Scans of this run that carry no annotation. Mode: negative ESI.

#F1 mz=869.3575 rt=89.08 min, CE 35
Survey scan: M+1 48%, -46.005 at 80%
485.782 21
492.513 12
554.452 15
557.112 11
597.181 35
599.194 33
612.338 19
643.517 13
745.450 11
781.463 24
807.301 21
809.814 52
822.760 22
824.465 16
831.921 14
835.631 13
837.485 10
850.530 100
851.347 20
852.171 11
860.580 10
867.054 15

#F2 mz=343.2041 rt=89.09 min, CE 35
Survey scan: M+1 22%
299.315 100
300.298 60
325.306 19
326.309 14

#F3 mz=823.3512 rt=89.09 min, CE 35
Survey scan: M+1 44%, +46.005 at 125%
269.171 100
431.093 9
443.174 12
545.377 18
563.359 53
567.377 5
585.419 9
673.524 6
691.466 67
779.387 8
786.705 6
804.508 6
805.493 8

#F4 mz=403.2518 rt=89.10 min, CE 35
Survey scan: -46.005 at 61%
137.015 4
153.087 9
197.092 5
244.052 10
259.000 12
263.187 11
295.084 22
299.041 6
317.272 10
323.317 30
331.229 22
335.264 8
339.358 89
343.335 11
357.075 74
359.356 51
366.942 10
375.431 5
385.381 55
387.471 100
389.160 15

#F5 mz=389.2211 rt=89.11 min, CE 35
209.116 6
317.308 15
343.306 5
345.311 15
370.659 4
371.338 100
372.432 17
373.324 11

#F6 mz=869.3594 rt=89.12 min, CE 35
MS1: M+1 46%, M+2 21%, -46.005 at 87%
361.428 19
492.407 19
588.183 37
597.287 66
691.271 12
697.671 31
763.135 28
771.158 13
789.482 13
805.315 20
808.555 12
811.409 29
822.375 100
823.189 71
825.389 15
832.367 15
833.685 62
836.655 12
838.114 14
841.277 15
850.444 98
851.469 40

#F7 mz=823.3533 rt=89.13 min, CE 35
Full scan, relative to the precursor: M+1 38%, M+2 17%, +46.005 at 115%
269.139 100
310.981 7
545.290 27
563.288 43
567.441 8
585.379 6
673.512 6
691.459 48
761.100 4
804.499 7
805.575 5

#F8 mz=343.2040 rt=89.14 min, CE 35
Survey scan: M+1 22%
299.313 100
300.269 57
325.290 17
326.310 12

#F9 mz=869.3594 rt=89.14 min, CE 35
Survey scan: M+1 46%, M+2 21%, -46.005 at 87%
300.075 18
331.224 22
431.183 17
485.720 33
543.387 65
591.271 19
663.371 34
687.817 43
715.793 15
750.222 17
762.852 18
785.736 38
787.193 19
801.445 30
809.717 44
811.544 73
823.724 99
831.826 22
836.603 21
848.450 100
851.193 58
852.143 69

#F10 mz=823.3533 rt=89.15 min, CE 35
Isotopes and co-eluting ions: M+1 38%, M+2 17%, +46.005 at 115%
269.067 100
270.161 9
311.218 6
443.133 6
545.309 17
546.346 5
563.255 34
564.316 10
567.438 6
585.318 7
673.464 7
691.440 45
692.488 17
805.544 6

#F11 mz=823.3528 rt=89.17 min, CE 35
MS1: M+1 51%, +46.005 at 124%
269.130 100
311.132 5
443.276 15
545.278 18
563.316 36
567.305 9
585.319 10
673.384 7
691.411 43
692.037 4
779.659 4

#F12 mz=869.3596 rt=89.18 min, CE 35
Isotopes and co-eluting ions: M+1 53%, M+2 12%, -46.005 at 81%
494.157 25
540.615 20
572.976 19
594.552 20
597.351 48
626.158 25
668.760 61
699.405 20
714.275 58
724.549 22
742.520 20
749.799 35
787.916 33
792.659 29
808.110 38
813.823 60
823.448 72
824.406 24
837.782 100
841.532 19
851.417 53
852.549 70

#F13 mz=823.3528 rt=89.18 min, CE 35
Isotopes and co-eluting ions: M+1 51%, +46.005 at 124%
269.111 100
270.200 12
311.160 8
397.199 5
443.205 6
545.225 20
546.224 5
563.242 40
564.166 10
567.398 12
585.499 10
691.417 46
692.407 20
805.477 7

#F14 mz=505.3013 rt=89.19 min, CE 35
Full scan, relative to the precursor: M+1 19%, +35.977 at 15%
175.060 17
249.062 75
267.181 71
289.205 10
317.316 34
357.437 16
369.449 13
392.079 10
399.126 9
417.029 11
421.111 13
423.112 15
425.321 10
459.454 100
461.214 62
466.033 14
467.106 10
469.365 58
470.360 10
471.399 44
487.154 60
487.918 9

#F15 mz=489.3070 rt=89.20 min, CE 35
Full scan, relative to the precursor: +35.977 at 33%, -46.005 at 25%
279.172 20
383.417 5
401.238 4
426.471 5
443.058 100
445.203 33
454.283 19
471.466 8

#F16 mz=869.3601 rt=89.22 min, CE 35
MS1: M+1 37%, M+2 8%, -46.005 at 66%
400.099 52
417.203 30
490.039 20
491.301 45
494.240 36
520.523 34
544.384 31
570.680 36
620.386 32
693.408 27
721.276 34
729.262 41
768.480 44
807.467 24
823.527 100
824.698 28
825.574 22
826.620 48
837.722 48
851.330 100
852.283 68
853.710 42

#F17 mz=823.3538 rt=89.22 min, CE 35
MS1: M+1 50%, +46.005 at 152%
269.082 100
270.093 17
443.153 5
545.248 13
563.331 27
564.312 9
567.433 7
585.131 6
691.390 42
692.483 18
805.595 5

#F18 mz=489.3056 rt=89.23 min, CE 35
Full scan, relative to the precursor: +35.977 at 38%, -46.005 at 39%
367.309 6
431.723 4
443.099 100
445.295 23
453.429 4
454.357 13
471.285 10

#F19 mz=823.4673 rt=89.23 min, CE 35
269.078 100
443.338 7
545.297 16
563.335 39
567.352 11
585.430 14
673.334 4
691.390 45
804.911 6

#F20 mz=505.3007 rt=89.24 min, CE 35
162.876 14
221.095 6
231.232 12
233.274 6
249.141 19
267.117 26
269.264 5
305.211 12
325.176 9
331.326 7
339.328 10
359.217 9
389.468 6
417.403 12
421.348 9
430.932 6
445.338 6
459.518 100
461.114 31
471.403 50
476.512 9
487.318 91

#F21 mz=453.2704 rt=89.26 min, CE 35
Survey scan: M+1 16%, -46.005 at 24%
174.918 5
407.358 100

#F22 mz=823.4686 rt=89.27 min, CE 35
269.042 100
443.437 7
545.263 11
563.208 40
567.285 6
585.437 13
673.156 6
691.452 41

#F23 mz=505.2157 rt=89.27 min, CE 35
249.159 24
265.201 10
267.164 53
275.266 12
279.315 17
339.254 14
345.327 11
369.360 13
375.210 11
391.216 12
417.511 13
421.275 11
459.068 50
459.767 25
461.311 100
469.355 13
471.228 49
473.181 20
476.993 27
486.956 54
487.661 36
490.681 20

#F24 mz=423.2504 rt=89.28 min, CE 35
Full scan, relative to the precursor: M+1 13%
255.303 100
379.160 4

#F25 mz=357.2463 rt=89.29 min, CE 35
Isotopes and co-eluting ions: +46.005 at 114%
229.082 6
257.281 5
271.212 8
285.281 8
297.308 4
299.242 7
313.316 13
339.303 100
341.357 14

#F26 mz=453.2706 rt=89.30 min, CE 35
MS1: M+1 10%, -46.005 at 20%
174.922 7
407.429 100

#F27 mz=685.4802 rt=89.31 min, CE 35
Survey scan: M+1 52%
279.332 100
343.104 6
423.364 6

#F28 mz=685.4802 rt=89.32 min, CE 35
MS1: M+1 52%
256.261 16
279.302 100
299.290 6
423.440 14
622.026 4
639.977 7
668.197 10

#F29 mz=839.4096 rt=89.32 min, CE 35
257.203 31
343.279 16
347.291 42
567.322 18
626.815 40
645.329 37
685.204 65
697.352 21
743.669 32
749.732 31
761.839 21
764.740 28
778.828 44
791.544 19
792.573 100
793.657 58
794.516 52
795.476 27
801.397 60
802.923 60
805.274 23
821.120 26

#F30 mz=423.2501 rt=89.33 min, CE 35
255.297 100
379.243 6
405.492 5

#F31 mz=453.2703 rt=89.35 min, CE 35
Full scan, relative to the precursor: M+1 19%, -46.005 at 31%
174.992 9
399.186 6
407.361 100
417.215 5

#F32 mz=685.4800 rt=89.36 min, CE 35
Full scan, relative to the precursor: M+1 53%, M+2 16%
279.349 100
377.171 5
423.380 12
667.409 5

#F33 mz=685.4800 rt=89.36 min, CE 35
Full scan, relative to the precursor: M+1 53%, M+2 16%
256.226 90
280.324 100
371.908 8
394.206 11
423.185 45
424.430 61
444.338 8
451.131 9
455.176 11
471.919 24
524.393 20
596.545 13
601.253 34
603.043 10
622.087 10
623.565 17
624.873 8
632.716 22
640.095 75
668.235 60
669.477 52
676.896 24

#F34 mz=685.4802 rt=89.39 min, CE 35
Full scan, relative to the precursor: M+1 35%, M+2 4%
279.315 100
423.277 14
573.229 4
639.478 4
666.861 4

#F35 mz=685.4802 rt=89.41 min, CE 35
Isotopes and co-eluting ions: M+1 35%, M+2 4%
279.220 100
280.292 60
423.422 9
602.543 9
640.008 11
640.890 5
642.746 8
668.431 9
669.332 6

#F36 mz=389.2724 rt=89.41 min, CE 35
343.113 6
371.345 100
372.392 11
373.339 12

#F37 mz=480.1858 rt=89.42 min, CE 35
175.024 43
267.983 9
279.100 18
299.310 17
300.953 11
339.183 54
355.313 35
362.372 15
368.350 16
417.377 100
423.461 8
433.462 75
434.260 80
435.033 27
436.425 8
437.499 17
438.529 12
454.332 37
461.286 64
462.428 40
463.396 93
477.475 20

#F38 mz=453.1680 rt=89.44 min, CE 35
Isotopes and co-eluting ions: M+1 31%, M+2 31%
175.059 35
299.275 7
339.163 7
355.277 11
399.097 15
407.351 100
416.652 4
417.283 19
435.045 6

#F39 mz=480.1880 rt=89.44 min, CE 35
175.051 13
281.058 15
282.268 15
293.114 10
297.114 18
299.306 12
308.308 10
327.151 12
339.254 16
356.982 13
380.129 13
383.910 13
398.980 18
417.342 69
418.457 16
430.099 10
433.266 58
434.164 31
434.954 19
443.144 14
461.760 100
462.542 27

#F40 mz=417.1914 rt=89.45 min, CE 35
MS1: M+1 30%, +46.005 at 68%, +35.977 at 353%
166.900 7
174.886 11
184.846 17
269.073 9
297.298 29
299.241 72
313.073 18
317.257 7
325.301 12
339.225 26
341.345 7
343.028 12
355.203 23
357.258 24
370.921 6
371.655 5
373.150 7
386.800 5
397.441 6
398.164 11
399.244 100
400.327 10

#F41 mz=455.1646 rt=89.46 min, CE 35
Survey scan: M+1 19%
163.013 5
175.010 100
176.118 6
201.064 5
299.287 18
313.390 13
325.216 13
337.282 5
339.170 19
355.311 32
357.177 13
399.092 50
401.164 8
407.425 6
408.381 95
409.397 90
411.059 7
417.216 61
418.282 10
419.133 14
436.221 7
437.241 12

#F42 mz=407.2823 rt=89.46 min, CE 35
343.367 8
389.331 100

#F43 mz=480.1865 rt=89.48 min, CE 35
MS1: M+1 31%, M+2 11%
174.969 26
184.939 18
209.025 13
279.350 11
281.245 11
293.367 16
299.350 8
325.333 10
361.309 16
399.260 23
417.096 100
425.169 19
433.715 57
434.377 8
435.317 30
436.334 27
442.466 17
444.665 8
445.488 11
461.687 94
462.459 24
463.432 35

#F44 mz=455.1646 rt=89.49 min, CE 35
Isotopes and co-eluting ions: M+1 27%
167.062 6
175.065 100
176.106 10
299.275 26
300.297 7
301.259 10
313.308 14
325.247 12
339.252 16
355.272 29
357.379 14
373.234 12
399.060 49
400.364 7
407.342 6
408.352 88
409.346 57
417.127 53
418.280 10
419.200 9
436.021 7
437.242 18

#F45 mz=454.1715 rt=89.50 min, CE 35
166.938 4
174.951 59
176.050 12
299.154 7
300.190 11
314.255 5
339.229 5
340.191 5
355.307 10
356.262 10
399.156 20
400.230 22
407.374 100
408.442 56
417.134 25
418.169 24
435.218 6

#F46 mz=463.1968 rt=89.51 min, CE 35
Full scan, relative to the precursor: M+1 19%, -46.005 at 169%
176.177 4
209.115 10
313.096 4
316.983 6
325.374 7
363.242 5
378.109 6
399.213 5
416.870 12
419.227 11
427.401 8
443.104 69
445.245 100
446.423 11
447.344 57
448.371 51

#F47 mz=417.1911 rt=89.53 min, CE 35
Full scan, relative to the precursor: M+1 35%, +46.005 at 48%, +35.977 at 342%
158.910 8
174.953 9
185.196 9
241.180 5
266.112 9
269.261 11
285.265 5
297.220 56
299.282 100
317.313 8
337.263 5
339.161 23
341.221 6
355.304 28
357.338 36
369.331 9
371.087 9
373.404 23
385.294 15
389.228 5
399.390 75
400.252 9

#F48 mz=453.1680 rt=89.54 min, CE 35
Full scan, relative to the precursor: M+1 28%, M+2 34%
175.047 74
175.991 9
299.299 11
300.267 7
312.974 6
314.239 5
325.166 5
339.133 6
340.268 9
355.247 15
356.256 10
357.136 5
358.308 4
399.236 18
400.243 18
407.420 100
408.375 47
417.117 37
418.226 31

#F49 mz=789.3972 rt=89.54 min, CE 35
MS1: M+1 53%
269.161 32
313.024 23
315.348 24
355.238 28
371.186 72
399.349 72
417.210 59
457.114 60
458.343 100
625.644 23
649.643 27
675.173 40
691.276 42
718.235 20
727.543 31
731.580 20
742.403 24
743.688 34
750.649 48
751.947 22
770.799 32
772.076 29

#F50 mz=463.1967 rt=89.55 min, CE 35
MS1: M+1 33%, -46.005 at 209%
209.102 22
209.834 7
249.214 5
383.708 7
416.486 13
417.159 19
419.074 15
426.996 7
443.113 100
444.333 17
445.384 49
446.465 19
447.438 83
448.653 9
457.479 10

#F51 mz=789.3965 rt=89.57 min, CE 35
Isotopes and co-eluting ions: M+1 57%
295.146 29
297.249 35
325.137 43
327.139 24
335.394 24
339.156 27
355.110 30
370.879 40
399.247 43
445.365 44
457.538 28
458.319 100
479.330 36
587.522 33
591.675 38
659.352 24
698.226 32
701.475 30
715.445 24
717.648 32
750.681 40
765.325 25

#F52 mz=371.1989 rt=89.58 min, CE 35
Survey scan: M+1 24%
181.016 100
205.069 4
207.073 6
209.045 5
231.271 7
299.375 8
325.250 17
327.273 38
353.224 75
355.314 4

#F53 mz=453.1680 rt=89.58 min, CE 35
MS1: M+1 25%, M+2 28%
174.954 86
175.993 24
210.040 6
300.319 18
313.287 9
314.283 12
326.253 8
340.255 19
355.288 6
356.345 28
357.261 6
358.285 11
399.070 20
400.205 50
407.348 100
408.320 76
417.259 27
418.270 48
435.322 9

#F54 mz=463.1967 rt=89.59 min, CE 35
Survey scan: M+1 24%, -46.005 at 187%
208.976 9
267.310 6
295.341 5
317.269 13
339.281 6
383.411 8
387.386 6
417.071 25
419.233 14
443.107 74
444.144 7
445.458 52
447.305 100
448.458 21
457.223 4

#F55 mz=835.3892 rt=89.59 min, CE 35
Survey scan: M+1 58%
341.195 19
345.386 15
399.292 12
402.161 35
417.249 14
461.545 11
500.906 14
505.448 13
531.465 17
548.231 22
562.002 14
749.034 15
762.086 17
772.372 17
786.563 14
789.450 30
790.682 45
791.454 24
809.875 18
816.336 45
817.515 100
819.884 13

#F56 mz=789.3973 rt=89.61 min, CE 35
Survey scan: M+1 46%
295.247 19
297.280 23
299.150 73
339.079 21
353.145 21
355.299 36
371.140 24
389.308 15
399.115 33
417.153 100
456.199 21
458.035 51
609.464 15
649.113 32
686.457 25
701.751 25
714.781 21
742.933 23
753.371 15
754.262 28
770.529 24
771.867 13

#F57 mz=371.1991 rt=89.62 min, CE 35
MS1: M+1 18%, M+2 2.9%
181.012 100
231.156 7
299.353 5
325.203 13
327.218 25
329.265 6
353.283 42

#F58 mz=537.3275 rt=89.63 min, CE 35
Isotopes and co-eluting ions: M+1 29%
255.318 35
491.146 100

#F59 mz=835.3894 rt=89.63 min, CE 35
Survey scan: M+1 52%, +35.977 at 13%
298.960 37
402.159 33
416.282 74
465.417 21
621.262 37
657.861 13
678.075 25
681.203 17
696.547 14
709.803 28
717.205 33
731.589 19
759.990 13
770.471 52
773.318 37
788.595 41
789.319 44
790.356 13
791.435 30
812.047 30
816.735 100
817.527 63

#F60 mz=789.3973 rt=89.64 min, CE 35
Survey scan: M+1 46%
285.982 31
299.320 100
300.100 34
339.187 47
371.309 75
372.287 32
417.192 51
418.356 79
436.270 32
457.473 36
458.197 36
535.618 42
536.414 67
591.934 30
640.543 34
702.411 42
704.501 40
729.758 62
730.558 46
743.470 81
745.699 57
752.856 56

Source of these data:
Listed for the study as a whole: Petroselinum crispum, blank sample
Instrument: LTQ-FT (Thermo Fisher Scientific)
Sample: organism: Petroselinum crispum; treatment: cultivation shelf grown, 15N labeled; tissue: root; cultivar: Paramount
Dataset: LC-MS analysis of parsley
Repository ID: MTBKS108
